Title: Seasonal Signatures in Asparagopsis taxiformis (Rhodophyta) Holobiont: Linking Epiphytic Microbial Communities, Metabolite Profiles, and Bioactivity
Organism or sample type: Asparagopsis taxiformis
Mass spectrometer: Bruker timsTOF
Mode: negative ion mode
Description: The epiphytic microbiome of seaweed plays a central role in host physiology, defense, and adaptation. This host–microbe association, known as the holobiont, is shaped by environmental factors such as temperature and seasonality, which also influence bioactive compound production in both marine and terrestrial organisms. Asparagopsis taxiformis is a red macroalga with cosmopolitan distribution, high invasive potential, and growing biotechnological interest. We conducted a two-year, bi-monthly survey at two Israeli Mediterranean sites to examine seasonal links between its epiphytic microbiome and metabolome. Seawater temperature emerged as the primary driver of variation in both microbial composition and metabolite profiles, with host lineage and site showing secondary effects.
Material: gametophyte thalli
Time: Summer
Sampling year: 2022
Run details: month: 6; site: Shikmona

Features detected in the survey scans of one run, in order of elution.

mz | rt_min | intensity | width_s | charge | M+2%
239.0940 | 11.14 | 1.9e3 | 39 | - | -
592.4339 | 11.14 | 1.9e3 | 12 | - | -
852.5576 | 11.14 | 1.8e3 | 16 | - | -
641.2788 | 11.14 | 1.8e3 | 11 | - | -
553.4820 | 11.14 | 1.7e3 | 6 | - | -
691.5216 | 11.14 | 1.7e3 | 18 | - | -
853.5660 | 11.14 | 1.6e3 | 18 | - | -
799.2285 | 11.14 | 1.5e3 | 12 | - | -
612.3871 | 11.14 | 1.4e3 | 11 | - | -
688.8788 | 11.14 | 1.3e3 | 9 | - | -
595.4941 | 11.17 | 2.6e3 | 24 | - | -
141.0173 | 11.17 | 2.2e3 | 27 | - | -
196.8429 | 11.17 | 1.8e3 | 16 | - | -
1101.3293 | 11.17 | 1.8e3 | 8 | - | -
971.5949 | 11.17 | 1.7e3 | 10 | - | -
403.3249 | 11.19 | 3.6e3 | 101 | - | -
709.5017 | 11.19 | 3.1e3 | 12 | 1 | -
759.6173 | 11.19 | 2.9e3 | 77 | 1 | -
1015.5395 | 11.19 | 2.0e3 | 6 | - | -
127.0017 | 11.19 | 2.0e3 | 28 | - | -
1013.5411 | 11.19 | 2.0e3 | 10 | - | -
688.8600 | 11.19 | 1.4e3 | 12 | - | -
688.9839 | 11.19 | 1.4e3 | 23 | - | -
807.5259 | 11.22 | 1.7e3 | 6 | - | -
688.9513 | 11.22 | 1.6e3 | 21 | - | -
144.9648 | 11.24 | 2.0e3 | 103 | - | -
805.5063 | 11.24 | 1.7e3 | 19 | - | -
689.2239 | 11.24 | 1.4e3 | 14 | - | -
689.0278 | 11.24 | 1.4e3 | 19 | - | -
864.5208 | 11.26 | 3.1e3 | 23 | 1 | -
825.4548 | 11.26 | 2.7e3 | 9 | - | -
823.4577 | 11.26 | 2.5e3 | 9 | - | -
332.2887 | 11.26 | 2.0e3 | 32 | - | -
1155.5316 | 11.26 | 1.9e3 | 10 | - | -
861.4335 | 11.26 | 1.8e3 | 6 | - | -
681.3221 | 11.26 | 1.7e3 | 6 | - | -
688.1656 | 11.26 | 1.4e3 | 10 | - | -
556.3014 | 11.29 | 3.9e3 | 10 | - | -
391.0215 | 11.29 | 3.9e3 | 10 | - | -
405.0370 | 11.29 | 3.1e3 | 10 | - | -
666.3028 | 11.29 | 2.4e3 | 11 | - | -
536.2951 | 11.29 | 1.8e3 | 10 | - | -
154.9475 | 11.29 | 1.5e3 | 18 | - | -
687.9618 | 11.29 | 1.2e3 | 7 | - | -
804.5008 | 11.31 | 3.1e3 | 23 | - | -
332.2963 | 11.31 | 2.0e3 | 7 | - | -
305.0035 | 11.31 | 2.0e3 | 9 | - | -
226.8311 | 11.31 | 1.8e3 | 23 | - | -
236.1058 | 11.31 | 1.6e3 | 13 | - | -
841.4812 | 11.31 | 1.5e3 | 13 | - | -
352.2054 | 11.31 | 1.3e3 | 12 | - | -
850.5063 | 11.34 | 3.5e3 | 29 | 1 | -
842.4774 | 11.34 | 1.6e3 | 14 | - | -
680.3762 | 11.34 | 1.4e3 | 10 | - | -
688.0272 | 11.34 | 1.2e3 | 12 | - | -
298.2391 | 11.36 | 2.3e3 | 7 | - | -
827.5876 | 11.36 | 1.6e3 | 14 | - | -
840.4776 | 11.37 | 2.6e3 | 37 | - | -
217.8544 | 11.37 | 1.6e3 | 15 | - | -
611.3859 | 11.37 | 1.4e3 | 9 | - | -
695.4279 | 11.39 | 2.2e3 | 12 | - | -
841.6041 | 11.39 | 2.1e3 | 45 | - | -
674.2890 | 11.39 | 1.8e3 | 10 | - | -
199.8976 | 11.39 | 1.1e3 | 8 | - | -
705.5762 | 11.44 | 2.1e3 | 14 | - | -
1055.5255 | 11.46 | 1.3e3 | 10 | - | -
973.5660 | 11.48 | 4.6e3 | 15 | 1 | 53
328.2862 | 11.48 | 1.5e3 | 5 | - | -
584.5259 | 11.50 | 1.6e3 | 8 | - | -
445.2396 | 11.56 | 1.5e3 | 16 | - | -
197.9015 | 11.57 | 1.8e3 | 22 | - | -
316.8898 | 11.57 | 1.6e3 | 16 | - | -
356.8486 | 11.59 | 3.6e3 | 24 | - | -
176.9494 | 11.59 | 2.6e3 | 25 | - | -
411.2570 | 11.61 | 1.9e3 | 11 | - | -
322.8769 | 11.61 | 1.8e3 | 15 | - | -
154.9476 | 11.63 | 2.1e3 | 26 | - | -
237.9158 | 11.68 | 2.8e3 | 23 | - | -
279.8713 | 11.68 | 1.9e3 | 18 | - | -
217.8546 | 11.68 | 1.6e3 | 9 | - | -
163.0963 | 11.68 | 1.4e3 | 7 | - | -
123.9693 | 11.68 | 1.3e3 | 5 | - | -
119.9245 | 11.70 | 4.1e3 | 13 | - | -
300.8752 | 11.70 | 2.5e3 | 19 | - | -
202.8905 | 11.70 | 2.0e3 | 10 | - | -
239.9119 | 11.70 | 1.9e3 | 20 | - | -
280.8680 | 11.70 | 1.9e3 | 12 | - | -
440.8142 | 11.70 | 1.4e3 | 8 | - | -
170.8452 | 11.70 | 1.4e3 | 14 | - | -
682.3332 | 11.70 | 1.3e3 | 8 | - | -
298.8793 | 11.72 | 3.6e3 | 12 | - | -
360.8394 | 11.72 | 2.2e3 | 12 | - | -
420.9721 | 11.72 | 1.9e3 | 11 | - | -
380.8478 | 11.72 | 1.8e3 | 11 | - | -
284.2602 | 11.72 | 1.8e3 | 16 | - | -
240.9084 | 11.74 | 3.8e3 | 20 | - | -
436.8214 | 11.74 | 3.5e3 | 18 | - | -
100.9679 | 11.74 | 3.2e3 | 19 | - | -
376.8561 | 11.74 | 2.7e3 | 21 | - | -
378.8521 | 11.74 | 2.4e3 | 20 | - | -
511.1827 | 11.74 | 2.2e3 | 12 | - | -
438.8182 | 11.74 | 2.1e3 | 16 | - | -
358.8447 | 11.74 | 1.7e3 | 15 | - | -
382.8418 | 11.74 | 1.6e3 | 13 | - | -
420.8074 | 11.74 | 1.6e3 | 8 | - | -
355.8529 | 11.74 | 1.4e3 | 7 | - | -
199.8976 | 11.76 | 1.8e3 | 24 | - | -
137.8919 | 11.78 | 3.0e3 | 19 | - | -
174.8874 | 11.78 | 1.7e3 | 12 | - | -
160.9346 | 11.78 | 1.6e3 | 10 | - | -
384.8369 | 11.78 | 1.4e3 | 9 | - | -
132.9004 | 11.80 | 4.6e3 | 20 | - | -
172.9581 | 11.82 | 1.8e3 | 26 | - | -
180.8425 | 11.82 | 1.4e3 | 16 | - | -
256.8471 | 11.84 | 2.4e3 | 14 | - | -
691.2877 | 11.84 | 1.8e3 | 22 | - | -
100.9261 | 11.86 | 1.7e3 | 30 | - | -
807.5257 | 11.86 | 1.3e3 | 12 | - | -
196.8694 | 11.90 | 2.0e3 | 19 | - | -
274.8802 | 11.92 | 4.5e3 | 17 | - | -
180.9263 | 11.92 | 1.8e3 | 18 | - | -
246.8985 | 11.95 | 2.9e3 | 26 | - | -
116.9725 | 11.95 | 1.4e3 | 9 | - | -
178.8444 | 11.95 | 1.2e3 | 6 | - | -
286.8911 | 11.97 | 2.8e3 | 30 | - | -
339.0038 | 11.97 | 1.4e3 | 13 | - | -
340.7993 | 11.99 | 1.5e3 | 15 | - | -
118.9519 | 11.99 | 1.5e3 | 11 | - | -
240.8711 | 12.01 | 4.3e3 | 18 | - | -
237.8717 | 12.01 | 3.0e3 | 14 | - | -
238.8703 | 12.01 | 2.9e3 | 19 | - | -
429.2140 | 12.01 | 2.4e3 | 13 | - | -
239.8715 | 12.01 | 2.0e3 | 13 | - | -
242.8735 | 12.01 | 1.7e3 | 16 | - | -
458.8273 | 12.01 | 1.6e3 | 32 | - | -
134.9732 | 12.03 | 1.3e3 | 19 | - | -
394.8526 | 12.05 | 1.3e3 | 11 | - | -
234.8725 | 12.07 | 2.6e3 | 13 | - | -
159.8939 | 12.07 | 1.8e3 | 17 | - | -
162.8936 | 12.09 | 3.1e3 | 18 | - | -
160.8929 | 12.09 | 2.2e3 | 15 | - | -
236.8706 | 12.09 | 1.8e3 | 12 | - | -
188.9055 | 12.09 | 1.5e3 | 28 | - | -
392.8552 | 12.11 | 2.6e3 | 27 | - | -
368.8495 | 12.13 | 1.8e3 | 35 | - | -
496.7963 | 12.14 | 2.4e3 | 34 | - | -
156.8951 | 12.16 | 1.5e3 | 13 | - | -
132.9234 | 12.16 | 1.3e3 | 8 | - | -
245.8758 | 12.16 | 1.3e3 | 11 | - | -
192.9117 | 12.18 | 2.8e3 | 58 | - | -
273.8836 | 12.18 | 1.7e3 | 10 | - | -
546.8257 | 12.20 | 4.1e3 | 27 | - | -
456.8348 | 12.20 | 2.3e3 | 42 | - | -
718.7617 | 12.20 | 1.9e3 | 18 | - | -
540.8198 | 12.20 | 1.5e3 | 32 | - | -
428.8608 | 12.20 | 1.3e3 | 6 | - | -
156.9212 | 12.21 | 3.6e3 | 55 | - | -
347.8872 | 12.21 | 3.4e3 | 23 | - | -
367.8834 | 12.21 | 3.3e3 | 20 | - | -
246.9429 | 12.21 | 2.1e3 | 33 | - | -
395.8513 | 12.21 | 1.8e3 | 20 | - | -
482.8714 | 12.21 | 1.6e3 | 23 | - | -
602.7608 | 12.21 | 1.4e3 | 17 | - | -
140.9783 | 12.23 | 3.8e3 | 47 | - | -
403.8230 | 12.23 | 1.7e3 | 16 | - | -
562.8006 | 12.23 | 1.4e3 | 17 | - | -
824.7260 | 12.25 | 2.4e3 | 24 | - | -
522.8070 | 12.25 | 1.8e3 | 25 | - | -
423.8188 | 12.25 | 1.6e3 | 23 | - | -
408.8573 | 12.25 | 1.6e3 | 8 | - | -
166.9575 | 12.25 | 1.5e3 | 31 | - | -
632.7949 | 12.25 | 1.2e3 | 7 | - | -
498.8187 | 12.25 | 1.2e3 | 13 | - | -
416.8423 | 12.26 | 3.2e3 | 34 | - | -
375.8551 | 12.26 | 2.4e3 | 28 | - | -
310.9355 | 12.26 | 2.2e3 | 46 | - | -
376.9073 | 12.28 | 2.6e3 | 44 | - | -
310.8783 | 12.28 | 2.6e3 | 49 | - | -
416.8997 | 12.28 | 2.2e3 | 36 | - | -
244.9064 | 12.28 | 2.1e3 | 62 | - | -
384.8764 | 12.28 | 1.4e3 | 16 | - | -
428.8368 | 12.28 | 1.4e3 | 18 | - | -
580.8138 | 12.28 | 1.3e3 | 21 | - | -
562.7692 | 12.30 | 1.8e3 | 31 | - | -
668.7342 | 12.30 | 1.4e3 | 14 | - | -
162.9602 | 12.35 | 3.7e3 | 47 | - | -
434.8547 | 12.35 | 2.0e3 | 47 | - | -
220.9147 | 12.35 | 1.5e3 | 32 | - | -
417.8623 | 12.35 | 1.3e3 | 8 | - | -
564.7907 | 12.35 | 1.3e3 | 14 | - | -
118.9520 | 12.35 | 1.2e3 | 10 | - | -
204.9134 | 12.37 | 2.2e3 | 71 | - | -
350.8705 | 12.38 | 3.2e3 | 41 | - | -
436.8441 | 12.40 | 1.6e3 | 36 | - | -
204.9711 | 12.44 | 2.0e3 | 47 | - | -
270.9429 | 12.45 | 2.1e3 | 55 | - | -
330.8797 | 12.50 | 1.4e3 | 16 | - | -
264.9087 | 12.56 | 2.1e3 | 84 | - | -
370.8729 | 12.61 | 2.1e3 | 45 | - | -
224.9162 | 12.64 | 2.2e3 | 68 | - | -
328.8831 | 12.64 | 1.5e3 | 16 | - | -
304.9014 | 12.64 | 1.2e3 | 10 | - | -
273.8837 | 12.68 | 1.4e3 | 21 | - | -
330.8802 | 12.69 | 1.2e3 | 7 | - | -
273.8834 | 12.81 | 1.2e3 | 9 | - | -
246.9295 | 12.98 | 1.5e3 | 11 | - | -
434.8435 | 13.09 | 1.2e3 | 7 | - | -
201.0256 | 13.22 | 2.6e3 | 49 | - | -
172.8431 | 13.24 | 1.0e3 | 12 | - | -
217.0033 | 13.31 | 2.8e3 | 44 | - | -
204.9707 | 13.45 | 1.4e3 | 11 | - | -
288.8874 | 13.46 | 1.4e3 | 34 | - | -
328.8804 | 13.53 | 3.1e3 | 46 | - | -
434.8455 | 13.53 | 1.9e3 | 37 | - | -
199.1706 | 13.53 | 1.6e3 | 98 | - | -
246.9301 | 13.53 | 1.6e3 | 41 | - | -
306.8979 | 13.55 | 1.4e3 | 15 | - | -
270.9427 | 13.57 | 1.5e3 | 34 | - | -
376.9072 | 13.57 | 1.5e3 | 14 | - | -
262.9080 | 13.57 | 1.2e3 | 10 | - | -
222.9153 | 13.59 | 3.2e3 | 50 | - | -
440.8610 | 13.59 | 3.1e3 | 31 | - | -
394.8512 | 13.59 | 2.6e3 | 51 | - | -
118.9517 | 13.59 | 1.3e3 | 9 | - | -
310.8781 | 13.61 | 2.3e3 | 49 | - | -
244.9062 | 13.61 | 1.9e3 | 41 | - | -
500.8159 | 13.61 | 1.5e3 | 9 | - | -
310.9354 | 13.61 | 1.4e3 | 15 | - | -
350.8708 | 13.63 | 2.4e3 | 41 | - | -
416.8422 | 13.63 | 2.2e3 | 31 | - | -
506.8322 | 13.63 | 2.1e3 | 28 | - | -
456.8341 | 13.63 | 1.4e3 | 12 | - | -
144.9650 | 13.67 | 4.3e3 | 14 | - | -
456.8041 | 13.69 | 1.6e3 | 24 | - | -
301.0523 | 13.71 | 4.1e3 | 10 | - | -
299.0446 | 13.71 | 3.0e3 | 14 | - | -
341.0456 | 13.71 | 1.6e3 | 5 | - | -
512.9816 | 13.71 | 1.3e3 | 5 | - | -
407.0162 | 13.73 | 1.9e3 | 8 | - | -
343.0628 | 13.73 | 1.6e3 | 5 | - | -
315.1581 | 13.75 | 4.4e3 | 5 | - | -
166.9574 | 13.77 | 1.7e3 | 25 | - | -
390.8321 | 13.83 | 2.0e3 | 41 | - | -
286.8909 | 13.83 | 1.5e3 | 18 | - | -
350.8396 | 13.84 | 2.8e3 | 35 | - | -
204.9135 | 13.84 | 2.6e3 | 47 | - | -
161.1006 | 13.84 | 1.8e3 | 10 | - | -
261.0257 | 13.86 | 1.5e3 | 6 | - | -
237.0993 | 13.86 | 1.4e3 | 7 | - | -
277.1843 | 13.91 | 4.2e3 | 8 | - | -
284.8678 | 13.91 | 3.1e3 | 34 | - | -
352.8631 | 13.91 | 1.5e3 | 31 | - | -
300.8109 | 13.91 | 1.3e3 | 10 | - | -
292.1924 | 13.95 | 3.8e3 | 4 | - | -
246.8986 | 13.95 | 2.0e3 | 29 | - | -
156.9212 | 13.99 | 4.1e3 | 39 | - | -
206.1553 | 13.99 | 3.0e3 | 5 | - | -
291.2006 | 13.99 | 2.9e3 | 6 | - | -
311.1691 | 14.00 | 2.3e3 | 5 | - | -
171.1392 | 14.00 | 1.5e3 | 5 | - | -
256.8468 | 14.04 | 1.7e3 | 31 | - | -
305.2160 | 14.05 | 2.0e3 | 6 | - | -
158.9393 | 14.07 | 1.3e3 | 8 | - | -
325.1845 | 14.09 | 2.5e3 | 7 | - | -
196.8692 | 14.12 | 1.4e3 | 23 | - | -
216.8542 | 14.14 | 2.2e3 | 69 | - | -
339.2002 | 14.16 | 4.5e3 | 6 | - | -
274.1813 | 14.16 | 1.5e3 | 4 | - | -
429.2136 | 14.18 | 1.8e3 | 28 | - | -
429.2470 | 14.18 | 1.8e3 | 48 | - | -
325.3116 | 14.19 | 1.8e3 | 26 | - | -
937.5890 | 14.21 | 2.0e3 | 48 | - | -
473.2829 | 14.23 | 3.9e3 | 5 | - | -
635.4526 | 14.28 | 1.4e3 | 26 | - | -
443.1416 | 14.30 | 1.9e3 | 30 | - | -
997.6098 | 14.33 | 3.2e3 | 43 | - | -
383.1753 | 14.33 | 1.7e3 | 26 | - | -
421.1490 | 14.35 | 2.3e3 | 14 | - | -
115.9208 | 14.35 | 1.1e3 | 8 | - | -
938.5921 | 14.37 | 1.4e3 | 12 | - | -
130.9442 | 14.40 | 2.0e3 | 34 | - | -
841.6045 | 14.40 | 1.5e3 | 32 | - | -
375.2940 | 14.42 | 3.4e3 | 25 | - | -
225.1857 | 14.42 | 2.6e3 | 5 | - | -
216.8332 | 14.42 | 1.9e3 | 42 | - | -
100.9337 | 14.43 | 4.6e3 | 35 | - | -
343.2678 | 14.43 | 2.0e3 | 36 | - | -
998.6130 | 14.43 | 1.8e3 | 33 | - | -
587.3394 | 14.43 | 1.6e3 | 23 | - | -
312.2913 | 14.45 | 3.0e3 | 32 | - | -
170.8453 | 14.45 | 1.9e3 | 58 | - | -
807.5265 | 14.45 | 1.8e3 | 39 | - | -
680.5502 | 14.45 | 1.8e3 | 25 | - | -
174.8873 | 14.45 | 1.8e3 | 36 | - | -
704.3006 | 14.45 | 1.5e3 | 17 | - | -
307.1958 | 14.47 | 2.9e3 | 32 | - | -
213.1862 | 14.49 | 2.7e3 | 6 | - | -
617.4827 | 14.49 | 2.6e3 | 23 | 1 | -
719.3184 | 14.49 | 2.2e3 | 38 | - | -
453.2715 | 14.49 | 2.2e3 | 31 | - | -
468.2893 | 14.50 | 2.4e3 | 32 | - | -
467.2320 | 14.50 | 2.3e3 | 38 | - | -
534.3545 | 14.50 | 1.4e3 | 14 | - | -
449.2944 | 14.52 | 2.9e3 | 28 | - | -
409.2651 | 14.52 | 2.8e3 | 39 | - | -
158.9394 | 14.52 | 1.7e3 | 37 | - | -
815.5885 | 14.52 | 1.7e3 | 28 | - | -
643.5762 | 14.52 | 1.3e3 | 19 | - | -
676.2694 | 14.54 | 2.5e3 | 25 | - | -
535.4061 | 14.54 | 1.3e3 | 9 | - | -
840.4772 | 14.54 | 1.2e3 | 20 | - | -
700.3244 | 14.55 | 4.6e3 | 32 | 1 | -
284.2599 | 14.55 | 4.1e3 | 31 | - | -
686.3089 | 14.55 | 3.2e3 | 24 | - | -
533.3520 | 14.55 | 2.9e3 | 29 | - | -
299.0449 | 14.55 | 1.7e3 | 24 | - | -
869.5407 | 14.55 | 1.5e3 | 10 | - | -
218.8314 | 14.55 | 1.3e3 | 19 | - | -
423.0272 | 14.55 | 1.2e3 | 7 | - | -
859.5124 | 14.57 | 2.6e3 | 23 | 1 | -
236.9163 | 14.59 | 2.5e3 | 18 | - | -
198.8974 | 14.59 | 2.1e3 | 37 | - | -
823.5370 | 14.61 | 2.8e3 | 26 | 1 | -
174.8410 | 14.61 | 2.0e3 | 45 | - | -
239.2022 | 14.62 | 3.1e3 | 7 | - | -
172.9581 | 14.62 | 2.1e3 | 43 | - | -
238.9124 | 14.64 | 1.3e3 | 10 | - | -
240.0791 | 14.66 | 1.8e3 | 36 | - | -
446.2415 | 14.66 | 1.6e3 | 24 | - | -
221.0672 | 14.68 | 1.5e3 | 13 | - | -
443.1416 | 14.70 | 1.4e3 | 10 | - | -
188.9054 | 14.70 | 1.3e3 | 10 | - | -
276.8753 | 14.73 | 2.6e3 | 28 | - | -
136.8919 | 14.81 | 4.3e3 | 60 | - | -
135.8950 | 14.82 | 1.5e3 | 53 | - | -
115.9207 | 14.89 | 1.2e3 | 5 | - | -
